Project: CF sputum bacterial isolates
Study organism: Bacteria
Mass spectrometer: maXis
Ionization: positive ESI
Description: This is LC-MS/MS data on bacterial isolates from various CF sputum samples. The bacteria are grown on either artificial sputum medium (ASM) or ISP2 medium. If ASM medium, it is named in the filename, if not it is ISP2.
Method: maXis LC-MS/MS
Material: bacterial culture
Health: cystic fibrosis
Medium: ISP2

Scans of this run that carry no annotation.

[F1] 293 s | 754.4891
(107.961,114)
(175.078,147)
(215.088,143)
(259.154,109)
(295.870,126)
(314.205,112)
(330.901,114)
(340.280,1000)
(341.279,344)
(368.964,128)
(417.186,140)
(437.192,808)
(438.192,228)
(439.196,150)
(520.065,154)
(632.912,112)
(644.754,131)
(709.141,140)

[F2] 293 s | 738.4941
(138.911,83)
(144.890,90)
(226.951,119)
(228.756,71)
(288.915,71)
(294.189,71)
(323.141,92)
(324.274,85)
(324.294,83)
(406.852,71)
(437.191,1000)
(437.906,90)
(438.192,339)
(453.166,88)
(466.193,88)
(474.915,76)
(515.257,102)
(689.031,73)

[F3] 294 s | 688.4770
(227.944,197)
(253.076,180)
(254.236,180)
(273.040,188)
(274.271,1000)
(276.272,213)
(296.255,193)
(405.168,172)
(414.280,167)
(434.872,180)
(437.193,368)
(439.193,218)
(462.198,205)
(462.878,176)
(489.846,226)
(586.073,197)
(628.989,172)
(651.232,218)

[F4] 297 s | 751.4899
(203.084,195)
(275.204,176)
(315.129,165)
(340.281,962)
(341.284,307)
(366.929,157)
(412.170,161)
(437.189,1000)
(438.197,183)
(452.247,161)
(453.254,198)
(512.257,161)
(513.938,165)
(548.224,206)
(559.259,183)
(581.792,210)
(615.247,169)
(624.798,165)

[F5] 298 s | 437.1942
(169.052,59)
(170.990,58)
(212.919,55)
(270.273,55)
(279.758,93)
(290.247,76)
(300.857,61)
(303.115,64)
(304.126,62)
(328.308,68)
(353.218,58)
(355.233,62)
(375.369,74)
(387.175,77)
(392.257,56)
(398.691,77)
(407.149,59)
(437.190,1000)

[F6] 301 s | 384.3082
(123.998,59)
(135.117,68)
(152.053,100)
(156.955,74)
(164.917,66)
(173.022,63)
(182.954,65)
(200.926,79)
(201.008,82)
(228.776,73)
(278.153,74)
(298.958,65)
(305.373,71)
(306.135,59)
(336.906,73)
(340.292,80)
(365.323,65)
(384.305,1000)

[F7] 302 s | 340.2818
(96.921,78)
(97.015,51)
(109.096,114)
(152.110,130)
(173.189,108)
(176.034,111)
(206.183,95)
(240.126,73)
(240.228,632)
(240.833,49)
(241.228,122)
(254.918,119)
(261.722,127)
(263.886,157)
(287.305,114)
(300.287,100)
(321.215,108)
(340.278,1000)

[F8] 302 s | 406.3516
(104.957,141)
(130.993,149)
(132.091,255)
(146.114,336)
(149.015,131)
(160.066,131)
(183.107,121)
(190.140,139)
(193.896,126)
(212.232,162)
(238.252,131)
(256.260,141)
(300.286,1000)
(302.291,157)
(308.143,141)
(344.315,558)
(370.876,134)
(406.352,700)

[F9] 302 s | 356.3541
(114.052,180)
(119.078,168)
(134.090,295)
(146.095,238)
(153.046,242)
(163.001,197)
(163.146,193)
(203.035,184)
(220.927,168)
(258.878,139)
(296.325,238)
(298.298,184)
(323.229,197)
(331.215,152)
(337.337,152)
(338.339,213)
(354.345,213)
(356.353,1000)

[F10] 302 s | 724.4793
(198.870,65)
(245.035,62)
(253.148,74)
(274.933,75)
(310.273,64)
(353.091,88)
(437.191,1000)
(438.193,330)
(438.251,79)
(439.193,96)
(440.205,143)
(447.828,68)
(451.207,74)
(454.208,86)
(534.435,59)
(593.100,76)
(643.712,78)
(722.189,59)

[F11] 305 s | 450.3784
(120.953,239)
(157.094,332)
(176.127,212)
(189.919,212)
(190.137,283)
(199.007,208)
(290.111,221)
(300.282,296)
(302.920,248)
(331.132,226)
(333.908,217)
(337.115,208)
(344.311,1000)
(345.333,358)
(346.306,212)
(371.214,252)
(394.376,221)
(450.376,925)

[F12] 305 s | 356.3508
(106.078,737)
(119.078,513)
(139.042,600)
(144.129,537)
(152.100,612)
(167.063,700)
(176.962,575)
(254.953,825)
(283.930,800)
(302.986,462)
(305.123,650)
(309.042,750)
(312.324,1000)
(338.344,962)
(339.229,612)
(340.351,513)
(341.233,550)
(354.064,487)

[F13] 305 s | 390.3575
(65.982,295)
(146.114,260)
(180.922,235)
(194.137,315)
(240.262,265)
(243.872,305)
(247.201,235)
(266.277,235)
(279.159,225)
(284.303,640)
(285.296,235)
(287.292,260)
(324.289,235)
(328.319,1000)
(329.325,345)
(370.758,245)
(383.800,245)
(390.355,440)

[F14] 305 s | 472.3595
(97.982,207)
(129.060,248)
(153.051,198)
(203.070,252)
(250.928,194)
(268.900,284)
(272.074,216)
(296.247,203)
(302.972,230)
(384.869,194)
(392.033,194)
(406.294,198)
(407.201,252)
(415.177,243)
(418.182,207)
(469.347,198)
(470.175,225)
(472.359,1000)

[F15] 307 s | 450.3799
(132.096,290)
(194.970,263)
(254.883,212)
(256.257,309)
(289.241,240)
(300.287,1000)
(300.336,226)
(331.129,263)
(337.022,332)
(344.320,387)
(349.117,249)
(360.834,263)
(388.340,406)
(389.344,240)
(393.113,249)
(403.016,258)
(405.300,235)
(450.379,807)

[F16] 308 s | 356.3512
(106.077,141)
(115.048,201)
(137.127,194)
(185.953,187)
(194.009,148)
(200.239,166)
(227.938,211)
(243.952,243)
(251.120,180)
(254.077,144)
(261.034,158)
(282.139,243)
(313.204,172)
(332.020,183)
(337.217,141)
(338.345,176)
(354.330,144)
(356.348,1000)

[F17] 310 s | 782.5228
(103.107,174)
(176.058,133)
(218.980,151)
(226.946,136)
(284.903,125)
(310.267,238)
(347.736,122)
(356.919,180)
(365.114,151)
(368.311,1000)
(369.312,241)
(370.306,130)
(420.097,130)
(437.195,200)
(438.212,223)
(453.156,145)
(646.918,122)
(707.747,186)

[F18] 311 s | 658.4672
(239.227,247)
(240.240,291)
(244.261,1000)
(245.259,533)
(273.171,247)
(288.913,242)
(289.921,258)
(293.193,247)
(317.273,258)
(349.280,352)
(359.098,302)
(437.184,945)
(476.941,275)
(483.857,236)
(484.803,236)
(520.749,335)
(530.134,302)
(605.373,423)

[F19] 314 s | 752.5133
(117.078,115)
(152.191,97)
(182.051,93)
(285.249,98)
(295.757,80)
(311.358,85)
(326.842,124)
(329.263,78)
(341.071,83)
(342.215,95)
(437.193,1000)
(438.195,248)
(439.193,83)
(452.216,105)
(454.191,121)
(513.312,105)
(652.892,93)
(741.127,104)

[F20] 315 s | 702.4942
(142.070,48)
(157.956,56)
(158.932,54)
(165.959,52)
(226.944,48)
(242.066,52)
(245.109,48)
(245.727,55)
(279.112,55)
(288.183,54)
(288.285,1000)
(289.288,288)
(310.268,50)
(311.263,59)
(333.137,50)
(352.302,50)
(413.253,102)
(606.416,53)

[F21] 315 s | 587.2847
(78.906,248)
(173.074,1000)
(177.110,266)
(274.267,215)
(291.210,290)
(300.111,234)
(303.141,206)
(310.137,220)
(310.272,477)
(321.055,238)
(336.154,210)
(353.315,206)
(365.110,257)
(407.980,206)
(417.803,238)
(437.188,995)
(437.397,238)
(438.189,220)

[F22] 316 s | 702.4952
(109.111,68)
(254.175,60)
(287.201,87)
(288.224,65)
(288.286,1000)
(288.344,54)
(289.290,167)
(310.270,100)
(331.002,67)
(345.040,57)
(363.174,54)
(405.204,68)
(437.199,138)
(442.845,75)
(548.947,75)
(551.444,57)
(580.925,67)
(618.133,54)

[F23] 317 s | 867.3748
(175.038,40)
(271.009,52)
(437.187,53)
(453.167,1000)
(454.169,386)
(455.164,101)
(613.345,47)

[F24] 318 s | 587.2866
(133.074,141)
(173.072,399)
(174.071,148)
(176.061,170)
(187.977,129)
(233.122,132)
(273.182,148)
(294.985,135)
(313.158,238)
(346.761,158)
(350.111,132)
(387.912,180)
(437.195,1000)
(438.831,190)
(439.185,138)
(453.188,158)
(473.083,125)
(541.807,129)

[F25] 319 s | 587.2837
(170.083,212)
(173.077,336)
(175.083,244)
(175.958,267)
(253.139,207)
(286.069,221)
(324.300,267)
(367.147,217)
(381.057,212)
(406.868,281)
(407.920,313)
(424.069,217)
(424.278,258)
(437.193,1000)
(438.191,424)
(486.825,235)
(519.075,203)
(521.158,203)

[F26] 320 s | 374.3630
(119.009,115)
(129.085,286)
(132.097,133)
(150.106,118)
(187.993,115)
(207.961,133)
(219.045,163)
(227.112,168)
(265.755,128)
(269.106,118)
(274.314,115)
(312.322,1000)
(312.363,135)
(313.324,414)
(314.306,206)
(315.327,118)
(324.316,125)
(372.207,120)

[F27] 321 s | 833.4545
(147.109,174)
(184.067,164)
(185.048,222)
(301.201,164)
(327.932,140)
(356.069,164)
(415.351,154)
(419.195,140)
(419.379,164)
(420.351,201)
(421.353,154)
(422.931,177)
(437.193,1000)
(438.188,362)
(477.511,157)
(540.838,167)
(617.055,177)
(725.562,154)

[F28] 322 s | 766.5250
(279.152,73)
(310.947,83)
(313.982,79)
(354.303,72)
(368.312,79)
(369.331,68)
(404.683,69)
(430.914,68)
(432.779,67)
(436.275,67)
(437.127,65)
(437.193,1000)
(438.193,597)
(439.180,96)
(440.202,200)
(532.285,76)
(568.851,81)
(572.811,68)

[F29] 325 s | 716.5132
(158.957,203)
(232.156,208)
(266.150,191)
(277.095,195)
(282.807,187)
(300.859,224)
(301.726,291)
(302.301,1000)
(303.308,382)
(317.113,203)
(437.060,199)
(437.193,568)
(438.196,191)
(447.701,224)
(494.762,187)
(543.845,216)
(601.117,216)
(614.719,187)

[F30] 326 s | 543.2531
(127.062,196)
(146.979,203)
(177.108,189)
(187.102,160)
(227.046,214)
(237.998,171)
(238.947,221)
(291.217,157)
(390.207,185)
(394.878,189)
(398.873,157)
(407.875,203)
(409.025,164)
(437.188,1000)
(438.195,680)
(457.172,189)
(483.227,174)
(511.132,178)

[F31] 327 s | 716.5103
(151.071,134)
(226.950,153)
(255.124,131)
(259.119,153)
(302.245,148)
(302.303,1000)
(303.310,159)
(304.157,134)
(311.119,134)
(351.082,136)
(386.228,176)
(423.713,139)
(424.905,145)
(437.192,577)
(438.192,192)
(439.193,189)
(449.969,136)
(561.742,142)

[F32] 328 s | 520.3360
(104.101,460)
(146.974,442)
(184.069,1000)
(200.196,664)
(256.260,398)
(301.941,407)
(338.994,442)
(372.345,442)
(383.102,522)
(412.412,442)
(437.202,531)
(438.209,593)
(447.121,469)
(467.009,407)
(481.811,425)
(502.336,434)
(514.209,442)
(520.331,425)

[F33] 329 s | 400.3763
(100.988,238)
(119.078,286)
(133.055,270)
(178.054,243)
(207.147,339)
(231.090,275)
(241.108,307)
(243.123,349)
(286.944,307)
(311.308,238)
(331.119,249)
(336.329,296)
(338.338,1000)
(339.229,339)
(385.313,281)
(398.360,386)
(398.436,249)
(400.374,629)

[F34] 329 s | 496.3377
(104.100,754)
(124.988,289)
(136.071,283)
(155.021,283)
(184.068,1000)
(185.006,289)
(185.071,283)
(224.100,267)
(251.059,455)
(300.908,305)
(313.270,278)
(327.291,257)
(339.222,267)
(341.953,342)
(422.996,278)
(437.192,273)
(437.218,326)
(453.170,273)

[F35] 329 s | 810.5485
(132.981,323)
(226.947,359)
(305.091,288)
(320.224,424)
(327.936,382)
(396.340,1000)
(397.350,323)
(437.192,724)
(438.193,447)
(439.201,359)
(505.136,294)
(573.115,271)
(596.978,282)
(655.008,271)
(655.752,353)
(659.905,294)
(661.102,318)
(698.903,312)

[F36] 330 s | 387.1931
(107.086,245)
(111.111,255)
(114.081,260)
(142.182,269)
(146.111,226)
(147.111,212)
(175.010,292)
(181.024,274)
(182.209,236)
(205.085,226)
(227.073,363)
(275.062,231)
(284.291,486)
(298.307,226)
(324.931,288)
(328.228,278)
(328.319,1000)
(341.222,217)

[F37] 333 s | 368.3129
(98.969,186)
(120.083,101)
(125.086,169)
(173.006,104)
(174.128,166)
(177.044,140)
(217.115,156)
(237.017,153)
(241.111,101)
(245.942,231)
(255.090,107)
(268.255,153)
(287.016,130)
(315.175,225)
(324.318,166)
(335.189,94)
(352.314,121)
(368.309,1000)

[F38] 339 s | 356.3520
(95.079,97)
(102.085,71)
(106.079,196)
(108.081,60)
(125.146,59)
(196.046,81)
(205.071,68)
(212.247,61)
(255.064,71)
(270.944,59)
(294.312,73)
(296.324,61)
(307.083,65)
(310.306,67)
(336.333,71)
(338.339,541)
(354.331,166)
(356.349,1000)

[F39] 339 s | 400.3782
(88.069,187)
(116.958,221)
(119.083,247)
(160.958,183)
(193.141,154)
(217.106,187)
(294.301,183)
(336.314,419)
(337.323,198)
(338.341,1000)
(338.731,172)
(339.340,277)
(340.350,352)
(353.200,169)
(359.268,183)
(383.376,210)
(398.362,644)
(400.375,910)

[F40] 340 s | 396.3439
(60.042,500)
(102.085,427)
(113.130,452)
(119.041,468)
(131.036,411)
(140.062,331)
(181.121,347)
(193.058,500)
(200.087,347)
(215.024,314)
(225.138,355)
(235.149,314)
(240.149,323)
(336.332,355)
(338.172,323)
(338.347,395)
(339.846,323)
(396.346,1000)

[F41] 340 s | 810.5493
(132.991,250)
(133.083,270)
(290.071,284)
(333.203,284)
(395.231,277)
(396.244,284)
(396.342,1000)
(397.219,270)
(397.350,351)
(399.219,304)
(413.218,311)
(437.191,865)
(438.202,324)
(451.206,277)
(479.252,263)
(588.889,358)
(601.265,459)
(635.232,419)

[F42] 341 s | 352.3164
(95.083,1000)
(106.077,787)
(107.041,754)
(120.088,754)
(122.021,492)
(135.105,705)
(188.002,935)
(203.887,885)
(216.921,574)
(242.919,721)
(274.894,541)
(282.102,754)
(296.202,836)
(305.207,869)
(311.119,459)
(336.329,688)
(336.914,558)
(338.345,738)

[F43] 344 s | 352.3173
(106.078,1000)
(124.109,327)
(129.995,298)
(130.995,232)
(155.074,268)
(163.144,244)
(172.167,238)
(200.058,274)
(243.185,315)
(244.223,292)
(259.042,339)
(275.908,262)
(280.254,345)
(292.298,262)
(313.200,333)
(336.327,447)
(338.336,298)
(352.318,250)

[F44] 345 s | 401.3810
(114.058,242)
(150.109,220)
(199.097,195)
(211.141,191)
(283.270,233)
(294.322,208)
(296.294,220)
(309.017,216)
(327.255,199)
(331.190,203)
(338.248,203)
(338.339,1000)
(339.345,280)
(340.356,326)
(375.739,212)
(382.365,195)
(384.377,377)
(398.358,301)

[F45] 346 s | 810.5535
(128.951,114)
(216.918,98)
(249.044,94)
(277.920,106)
(294.871,90)
(327.925,112)
(394.326,98)
(394.937,90)
(396.342,1000)
(397.349,250)
(399.211,181)
(437.184,350)
(438.191,153)
(439.209,106)
(452.200,90)
(657.051,90)
(699.624,90)
(807.557,94)

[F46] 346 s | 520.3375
(104.103,209)
(146.971,187)
(148.105,190)
(184.069,1000)
(191.020,190)
(251.038,187)
(256.088,187)
(280.964,212)
(297.734,212)
(311.077,183)
(321.062,238)
(323.161,212)
(376.171,187)
(382.079,194)
(437.192,392)
(459.243,267)
(460.245,337)
(518.312,201)

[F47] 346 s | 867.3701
(177.078,99)
(428.888,107)
(436.287,91)
(437.190,218)
(438.188,107)
(451.143,115)
(451.205,150)
(452.204,169)
(452.281,99)
(453.165,1000)
(454.166,342)
(455.170,150)
(456.203,91)
(489.163,95)
(555.267,91)
(613.162,125)
(664.898,86)
(728.357,97)

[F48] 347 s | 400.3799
(129.098,102)
(135.075,100)
(228.127,100)
(234.941,92)
(247.151,106)
(295.312,96)
(311.358,102)
(330.889,125)
(336.324,165)
(337.213,106)
(338.338,1000)
(339.344,230)
(340.353,157)
(340.421,134)
(380.362,217)
(382.364,178)
(398.366,184)
(400.376,603)

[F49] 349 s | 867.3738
(226.947,124)
(364.015,105)
(424.798,122)
(437.200,140)
(439.196,103)
(442.153,124)
(451.207,1000)
(451.257,122)
(451.498,133)
(452.153,105)
(452.215,248)
(453.168,397)
(456.322,110)
(553.266,115)
(690.095,119)
(729.774,112)
(777.709,124)
(796.115,107)

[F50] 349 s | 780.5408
(158.955,112)
(175.093,128)
(330.328,128)
(351.242,161)
(358.668,185)
(424.056,131)
(424.888,128)
(437.192,420)
(437.268,134)
(451.206,1000)
(452.215,403)
(453.203,207)
(463.190,180)
(482.833,131)
(585.094,150)
(619.815,128)
(699.355,153)
(773.780,144)

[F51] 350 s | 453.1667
(120.007,289)
(156.982,295)
(158.920,313)
(253.079,331)
(270.200,380)
(281.237,337)
(301.188,307)
(303.114,337)
(309.143,325)
(313.200,301)
(334.245,301)
(349.169,283)
(369.318,301)
(378.002,283)
(395.028,349)
(398.319,337)
(434.278,355)
(451.207,1000)

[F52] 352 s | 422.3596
(135.020,432)
(158.922,369)
(233.972,360)
(240.915,378)
(255.983,496)
(280.907,432)
(330.343,342)
(338.182,369)
(357.354,487)
(358.363,469)
(382.063,432)
(407.956,478)
(419.281,360)
(419.393,432)
(420.177,406)
(420.345,423)
(420.410,487)
(422.356,1000)

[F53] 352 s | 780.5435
(69.907,315)
(134.999,238)
(152.070,393)
(170.075,303)
(173.077,327)
(327.928,310)
(358.973,303)
(365.345,262)
(366.289,333)
(439.213,238)
(451.211,1000)
(452.179,274)
(452.209,940)
(462.817,339)
(532.301,381)
(601.141,274)
(646.820,238)
(778.547,244)

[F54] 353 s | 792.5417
(133.077,279)
(200.951,308)
(273.042,279)
(297.706,297)
(376.314,640)
(377.322,576)
(378.333,849)
(380.337,308)
(435.169,302)
(436.170,326)
(437.190,1000)
(438.209,331)
(457.384,302)
(515.323,291)
(532.467,291)
(677.043,285)
(691.170,366)
(788.050,291)

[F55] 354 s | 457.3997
(117.054,307)
(147.080,374)
(158.075,319)
(177.836,398)
(241.231,307)
(257.111,343)
(267.044,331)
(269.109,361)
(316.139,301)
(319.744,331)
(355.326,301)
(371.233,452)
(380.309,753)
(381.321,572)
(398.321,428)
(399.337,349)
(413.366,289)
(457.395,1000)

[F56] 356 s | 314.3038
(55.031,243)
(98.056,321)
(100.068,408)
(106.079,284)
(121.096,216)
(149.126,225)
(182.104,211)
(182.951,225)
(212.148,234)
(225.042,289)
(255.080,220)
(258.280,362)
(267.883,239)
(273.303,225)
(296.291,1000)
(297.298,642)
(312.306,261)
(314.306,271)

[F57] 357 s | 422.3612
(108.076,217)
(158.958,163)
(175.135,173)
(205.977,167)
(215.987,147)
(229.197,177)
(254.032,150)
(311.336,187)
(349.083,190)
(354.951,177)
(357.369,207)
(358.359,163)
(361.340,157)
(387.127,143)
(402.416,147)
(419.382,207)
(420.393,227)
(422.356,1000)

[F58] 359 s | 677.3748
(130.997,166)
(173.074,170)
(180.997,196)
(183.032,193)
(290.989,170)
(297.072,200)
(314.278,174)
(323.190,177)
(352.317,589)
(377.771,196)
(396.354,181)
(437.186,204)
(499.242,200)
(525.185,181)
(533.750,249)
(562.095,177)
(637.007,177)
(677.370,1000)

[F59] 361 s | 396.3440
(102.977,217)
(135.068,163)
(158.069,228)
(213.041,192)
(216.096,203)
(223.948,210)
(228.960,395)
(251.168,199)
(280.877,185)
(285.871,235)
(308.884,268)
(318.312,196)
(336.325,710)
(337.333,290)
(338.341,507)
(359.132,163)
(382.375,167)
(396.342,1000)

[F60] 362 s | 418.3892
(91.046,99)
(107.086,119)
(119.081,166)
(120.085,113)
(133.060,96)
(135.076,92)
(135.112,94)
(142.049,124)
(236.080,103)
(250.069,91)
(276.970,124)
(312.322,389)
(313.324,106)
(324.340,103)
(332.343,99)
(356.350,1000)
(357.349,194)
(418.387,726)
